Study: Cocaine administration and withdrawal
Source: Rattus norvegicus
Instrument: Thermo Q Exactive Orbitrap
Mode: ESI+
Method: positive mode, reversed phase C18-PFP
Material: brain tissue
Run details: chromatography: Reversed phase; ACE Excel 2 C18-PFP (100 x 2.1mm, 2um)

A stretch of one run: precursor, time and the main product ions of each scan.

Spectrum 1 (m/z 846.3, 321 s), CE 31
> 549.4 100
> 573.5 94
> 601.5 60
> 575.5 58
> 829.6 58
> 547.6 41
> 811.7 11
> 829.0 6
> 799.4 4

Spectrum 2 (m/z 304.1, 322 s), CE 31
> 286.6 100
> 285.2 72
> 271.1 42
> 272.1 32
> 257.2 30
> 229.1 28
> 259.2 23
> 275.1 21
> 273.1 21
> 245.1 20
> 267.2 16
> 203.2 15
> 243.2 14
> 289.3 13
> 246.9 13
> 199.1 12
> 204.9 12
> 261.2 11
> 255.3 11
> 230.2 11
> 189.2 10
> 161.0 9

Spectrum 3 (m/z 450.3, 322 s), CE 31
> 432.9 100
> 288.9 40
> 145.1 14
> 216.8 11
> 361.1 6
> 144.5 5

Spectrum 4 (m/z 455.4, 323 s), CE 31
> 436.9 100
> 455.3 46
> 419.3 22
> 238.2 15
> 236.9 14
> 417.3 11
> 446.8 10
> 161.1 9
> 337.5 8
> 395.2 8
> 449.0 8
> 146.2 7
> 426.3 7
> 383.5 7
> 438.2 7
> 268.1 5
> 341.7 5
> 384.4 4

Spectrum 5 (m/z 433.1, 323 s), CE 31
> 415.3 100
> 372.8 81
> 417.8 74
> 145.1 63
> 414.1 46
> 401.4 46
> 402.5 45
> 216.6 45
> 289.1 36
> 405.1 31
> 390.7 30
> 274.2 27
> 360.1 27
> 312.8 26
> 400.5 25
> 388.4 25
> 413.0 23
> 399.4 22
> 300.2 21
> 201.0 21
> 303.0 20
> 394.8 20

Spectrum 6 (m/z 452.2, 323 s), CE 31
> 434.0 100
> 289.9 20
> 288.9 13
> 145.0 9
> 433.2 9
> 216.8 6
> 435.2 5
> 146.1 5
> 362.0 5
> 217.8 4

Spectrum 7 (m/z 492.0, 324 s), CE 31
> 473.9 100
> 458.8 43
> 474.6 29
> 459.6 24
> 482.7 22
> 426.9 20
> 381.3 20
> 461.0 17
> 472.8 16
> 276.0 15
> 431.3 14
> 379.0 13
> 432.5 11
> 299.9 11
> 405.9 11
> 421.3 10
> 425.2 10
> 449.4 10
> 341.5 8
> 391.9 8
> 416.5 8
> 419.4 8

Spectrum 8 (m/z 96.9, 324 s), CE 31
> 69.1 100
> 55.3 79
> 79.1 49
> 59.3 28

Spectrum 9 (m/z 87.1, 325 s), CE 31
> 55.1 100
> 69.1 66
> 57.2 11

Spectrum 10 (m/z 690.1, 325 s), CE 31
> 545.3 100
> 548.5 35
> 546.5 34
> 670.8 29
> 671.6 21
> 657.5 19
> 672.5 16
> 602.6 8
> 549.6 8
> 308.4 7
> 658.6 7
> 603.5 5
> 383.6 5
> 501.4 5

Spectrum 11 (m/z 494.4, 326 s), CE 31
> 476.3 100
> 184.2 33

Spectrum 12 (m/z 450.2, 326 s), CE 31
> 433.1 100
> 289.0 41
> 432.5 20
> 145.0 19
> 216.7 16
> 360.9 8
> 288.3 5
> 144.4 4

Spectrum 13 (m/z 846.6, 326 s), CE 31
> 549.5 100
> 573.5 99
> 829.6 73
> 601.5 63
> 575.5 58
> 547.5 45
> 811.6 13

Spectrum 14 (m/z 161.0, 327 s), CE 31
> 129.0 100
> 143.1 10
> 128.2 9
> 117.1 7

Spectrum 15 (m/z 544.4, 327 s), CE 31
> 526.4 100
> 184.1 28

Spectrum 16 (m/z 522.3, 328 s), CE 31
> 505.1 100
> 289.0 53
> 504.5 23
> 361.0 14
> 216.7 14
> 503.4 13
> 433.0 11
> 288.3 8

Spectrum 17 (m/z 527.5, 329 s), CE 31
> 509.1 100
> 482.4 36
> 481.4 35
> 527.3 34
> 327.3 16
> 455.4 15
> 456.2 15
> 292.0 14
> 361.2 13
> 364.3 11
> 502.5 11
> 494.0 9
> 292.9 9
> 470.4 8
> 510.1 8
> 290.3 8
> 511.7 8
> 362.9 7
> 337.5 7
> 291.0 7
> 393.1 6
> 434.8 6

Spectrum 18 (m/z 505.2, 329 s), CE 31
> 473.4 100
> 326.5 56
> 472.4 50
> 381.1 46
> 361.4 44
> 445.2 39
> 505.2 38
> 377.5 38
> 458.3 38
> 375.5 38
> 488.2 36
> 282.4 36
> 474.0 31
> 491.9 29
> 400.3 29
> 496.2 28
> 433.0 28
> 450.4 24
> 262.4 24
> 208.3 24
> 308.9 24
> 485.7 23

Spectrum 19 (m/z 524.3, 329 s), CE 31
> 506.1 100
> 289.9 24
> 289.0 22
> 505.3 15
> 507.0 11
> 361.9 10
> 434.0 8
> 216.8 8
> 360.8 6

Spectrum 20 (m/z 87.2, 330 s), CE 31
> 55.1 100
> 69.1 56
> 57.0 10

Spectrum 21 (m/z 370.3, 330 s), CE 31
> 353.2 100
> 261.2 42
> 243.2 30
> 335.4 18
> 161.1 17
> 257.2 12
> 147.1 11
> 203.1 11
> 189.2 10
> 259.3 9
> 287.2 9
> 135.2 9
> 233.3 8
> 215.3 8
> 273.2 8
> 175.2 7
> 149.3 7
> 229.2 7
> 163.2 5
> 219.3 5
> 247.3 4

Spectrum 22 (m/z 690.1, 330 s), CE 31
> 671.5 100
> 548.5 49
> 657.5 40
> 670.6 38
> 672.7 21
> 545.3 19
> 602.7 16
> 656.6 16
> 659.4 13
> 645.6 13
> 575.1 10
> 628.2 9
> 612.5 8
> 658.6 8
> 644.8 8
> 615.6 8
> 617.4 7
> 689.8 7
> 614.5 7
> 546.5 6
> 409.3 6
> 586.6 6

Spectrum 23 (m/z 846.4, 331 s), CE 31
> 549.5 100
> 573.5 95
> 829.6 68
> 601.5 65
> 575.4 59
> 547.5 43
> 811.6 12

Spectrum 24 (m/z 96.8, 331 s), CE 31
> 55.0 100
> 79.2 49
> 69.2 49
> 67.1 45

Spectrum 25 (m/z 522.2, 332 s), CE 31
> 184.2 100
> 504.5 80
> 505.1 70
> 289.0 43
> 216.7 16
> 503.8 13
> 361.0 12
> 433.0 9
> 288.3 7
> 177.1 6

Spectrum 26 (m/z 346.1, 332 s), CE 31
> 329.2 100
> 311.2 27
> 313.0 15
> 328.5 12
> 285.1 6

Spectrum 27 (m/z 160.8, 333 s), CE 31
> 129.0 100
> 128.0 18
> 143.1 14
> 117.1 10
> 142.1 7
> 144.1 6
> 133.1 5

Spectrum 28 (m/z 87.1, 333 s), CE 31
> 55.1 100
> 69.1 62
> 57.2 13

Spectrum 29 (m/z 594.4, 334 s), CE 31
> 577.1 100
> 289.0 66
> 360.8 24
> 432.9 21
> 576.4 15
> 216.6 14
> 505.0 13
> 288.3 9
> 504.1 4

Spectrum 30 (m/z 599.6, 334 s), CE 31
> 599.5 100
> 581.3 48
> 527.5 32
> 580.5 22
> 490.7 18
> 582.4 14
> 566.9 12
> 272.1 11
> 291.0 10
> 563.0 10
> 552.3 9
> 436.0 9
> 368.1 9
> 588.7 9
> 479.2 9
> 466.4 8
> 338.8 7
> 364.1 7
> 382.4 7
> 469.3 7
> 528.5 6
> 549.2 6

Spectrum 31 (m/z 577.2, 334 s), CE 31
> 544.3 100
> 520.2 99
> 575.6 70
> 560.1 60
> 517.2 46
> 558.5 46
> 546.3 46
> 571.4 38
> 307.5 37
> 265.0 34
> 503.0 33
> 242.2 31
> 530.3 30
> 559.3 29
> 419.1 29
> 545.2 27
> 543.0 25
> 415.9 25
> 515.9 25
> 328.1 24
> 394.5 24
> 527.1 23

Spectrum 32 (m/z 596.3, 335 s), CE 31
> 578.0 100
> 576.9 37
> 289.1 29
> 289.9 21
> 433.9 11
> 432.9 11
> 361.9 11
> 361.0 10
> 506.0 9
> 288.4 9
> 504.9 5

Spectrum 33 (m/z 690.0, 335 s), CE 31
> 657.5 100
> 671.5 62
> 602.6 41
> 639.2 36
> 670.7 36
> 347.3 35
> 604.9 33
> 629.0 33
> 545.6 31
> 672.7 30
> 656.3 27
> 645.7 26
> 629.8 21
> 319.2 19
> 643.8 18
> 617.0 18
> 615.4 17
> 459.3 16
> 504.5 16
> 659.3 16
> 658.4 15
> 405.2 14

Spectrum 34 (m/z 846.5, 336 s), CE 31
> 549.5 100
> 573.5 99
> 829.5 68
> 575.5 57
> 601.6 55
> 547.5 39
> 811.6 11

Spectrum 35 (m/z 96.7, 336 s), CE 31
> 79.1 100
> 69.0 55
> 55.3 26
> 59.3 22

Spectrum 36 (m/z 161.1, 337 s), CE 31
> 129.0 100
> 143.1 10
> 128.1 10
> 117.0 8

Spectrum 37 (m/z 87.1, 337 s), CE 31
> 55.1 100
> 69.1 52
> 57.2 9

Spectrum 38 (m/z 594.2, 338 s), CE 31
> 577.1 100
> 289.0 56
> 432.9 19
> 361.0 18
> 504.9 18
> 561.5 16
> 288.4 16
> 216.7 15
> 576.4 14
> 560.5 12
> 562.4 9
> 360.2 5
> 575.4 4

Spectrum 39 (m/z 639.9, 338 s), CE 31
> 606.7 100
> 620.9 94
> 621.6 90
> 578.8 55
> 623.4 50
> 547.5 47
> 339.3 41
> 639.6 39
> 337.2 38
> 576.5 37
> 529.4 34
> 285.3 26
> 607.5 26
> 548.4 24
> 287.3 24
> 611.2 23
> 283.3 23
> 292.0 23
> 495.2 21
> 605.6 19
> 513.4 19
> 622.4 18

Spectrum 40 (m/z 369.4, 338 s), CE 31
> 243.3 100
> 161.1 97
> 203.2 79
> 257.2 79
> 233.3 74
> 287.3 72
> 189.3 72
> 135.2 70
> 259.3 68
> 147.2 67
> 215.3 61
> 175.2 50
> 273.2 43
> 229.3 43
> 149.2 40
> 245.2 30
> 247.3 27
> 313.3 26
> 219.3 25
> 217.3 24
> 201.2 24
> 163.3 22

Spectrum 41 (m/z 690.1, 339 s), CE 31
> 549.4 100
> 657.3 48
> 671.4 37
> 319.2 21
> 645.1 18
> 320.2 17
> 373.2 14
> 602.5 14
> 672.6 13
> 629.2 11
> 630.8 11
> 689.7 11
> 545.5 9
> 658.3 9
> 625.5 8
> 659.1 8
> 321.3 8
> 615.5 8
> 621.5 7
> 629.9 7
> 377.5 7
> 673.5 7

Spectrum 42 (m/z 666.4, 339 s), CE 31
> 649.1 100
> 289.1 83
> 432.9 40
> 360.9 31
> 505.0 23
> 216.7 20
> 288.4 19
> 648.5 18
> 577.0 16
> 504.2 11
> 360.0 6
> 432.1 6
> 576.3 5
> 431.3 4

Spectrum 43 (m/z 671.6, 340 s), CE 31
> 437.6 100
> 289.9 98
> 640.8 96
> 364.0 93
> 303.4 88
> 401.1 82
> 508.7 82
> 579.3 78
> 289.1 70
> 652.8 56
> 621.3 50
> 653.4 49
> 455.3 48
> 638.3 46
> 599.6 43
> 671.2 38
> 293.1 37
> 550.4 37
> 301.4 32
> 352.2 30
> 292.0 27
> 371.4 26

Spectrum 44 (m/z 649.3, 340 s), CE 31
> 647.6 100
> 616.4 42
> 603.4 29
> 395.3 26
> 630.3 25
> 649.6 24
> 369.6 24
> 376.7 20
> 599.5 19
> 588.2 18
> 321.4 15
> 604.6 15
> 622.0 15
> 279.2 14
> 602.1 14
> 529.0 14
> 401.4 14
> 377.4 13
> 593.6 12
> 387.5 12
> 586.5 12
> 585.5 11

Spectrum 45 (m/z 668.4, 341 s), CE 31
> 650.2 100
> 288.9 46
> 289.9 29
> 649.5 29
> 505.9 25
> 433.9 24
> 361.0 19
> 432.9 17
> 361.9 14
> 578.0 14
> 216.8 9
> 504.8 9
> 577.0 6
> 217.8 5

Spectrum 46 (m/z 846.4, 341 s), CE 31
> 573.6 100
> 549.4 92
> 829.5 64
> 601.4 54
> 575.5 50
> 547.5 37
> 811.7 14

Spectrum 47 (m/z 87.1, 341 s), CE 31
> 55.2 100
> 69.2 61
> 57.2 10

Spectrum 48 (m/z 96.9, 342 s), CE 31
> 69.2 100
> 55.2 38
> 79.1 28

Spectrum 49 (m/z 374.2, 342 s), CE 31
> 357.1 100
> 339.3 28

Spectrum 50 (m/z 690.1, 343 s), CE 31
> 657.5 100
> 671.6 73
> 602.6 55
> 410.2 50
> 319.2 48
> 321.3 44
> 621.4 44
> 409.0 34
> 545.4 30
> 658.5 30
> 672.6 30
> 320.1 28
> 629.7 26
> 670.2 25
> 656.4 25
> 549.5 22
> 628.7 21
> 627.6 20
> 644.8 20
> 585.6 20
> 603.5 19
> 336.2 19

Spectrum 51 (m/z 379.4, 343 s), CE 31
> 360.9 100
> 288.9 22
> 362.1 19
> 347.5 16
> 144.9 15
> 216.3 13
> 346.2 12
> 217.1 7
> 303.1 6
> 289.6 5
> 319.6 5
> 379.3 4

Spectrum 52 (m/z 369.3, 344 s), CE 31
> 243.2 100
> 161.2 78
> 259.2 59
> 257.2 58
> 203.1 57
> 233.4 57
> 287.3 54
> 135.2 54
> 189.2 52
> 215.3 52
> 147.2 49
> 175.1 40
> 229.3 38
> 149.1 35
> 273.3 31
> 247.3 27
> 219.2 22
> 217.3 22
> 245.3 21
> 313.2 21
> 163.1 19
> 201.2 18

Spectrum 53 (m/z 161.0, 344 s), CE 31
> 129.0 100
> 128.2 8
> 143.0 7
> 117.1 6

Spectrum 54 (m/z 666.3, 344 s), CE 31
> 647.5 100
> 485.3 84
> 633.4 76
> 604.6 70
> 648.5 64
> 609.3 47
> 635.3 47
> 319.3 42
> 649.3 38
> 605.6 35
> 486.4 34
> 622.5 32
> 631.3 30
> 491.6 26
> 321.1 26
> 634.2 25
> 535.6 24
> 504.5 20
> 385.1 19
> 603.4 19
> 280.3 18
> 593.5 18

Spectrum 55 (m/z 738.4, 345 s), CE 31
> 289.0 100
> 721.2 94
> 433.1 43
> 504.9 40
> 361.0 37
> 720.5 29
> 577.0 25
> 288.3 18
> 648.9 16
> 432.4 10
> 504.1 9
> 360.2 9
> 431.8 7
> 576.1 7
> 648.2 5

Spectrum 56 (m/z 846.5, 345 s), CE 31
> 549.5 100
> 573.6 98
> 829.6 75
> 601.5 62
> 575.5 57
> 547.6 43
> 811.8 12

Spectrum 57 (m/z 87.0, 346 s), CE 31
> 55.1 100
> 69.1 46
> 57.1 7

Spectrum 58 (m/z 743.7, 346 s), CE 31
> 725.1 100
> 601.3 58
> 289.7 45
> 711.4 39
> 671.7 36
> 327.2 31
> 469.6 27
> 434.5 25
> 633.4 24
> 508.1 23
> 602.2 22
> 725.8 21
> 363.6 21
> 619.6 20
> 726.7 20
> 290.7 19
> 310.2 18
> 672.9 17
> 703.9 17
> 361.3 16
> 743.6 16
> 570.9 16

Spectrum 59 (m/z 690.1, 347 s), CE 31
> 671.6 100
> 657.3 94
> 629.4 47
> 670.6 46
> 658.5 45
> 545.4 35
> 604.8 30
> 644.8 28
> 321.2 24
> 673.5 24
> 672.6 19
> 602.8 16
> 603.7 16
> 646.9 16
> 631.1 15
> 546.4 14
> 653.5 14
> 639.7 13
> 319.3 13
> 628.0 13
> 630.2 12
> 475.5 12

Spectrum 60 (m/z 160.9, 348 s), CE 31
> 129.0 100
> 128.2 12
> 143.0 8
> 117.1 5
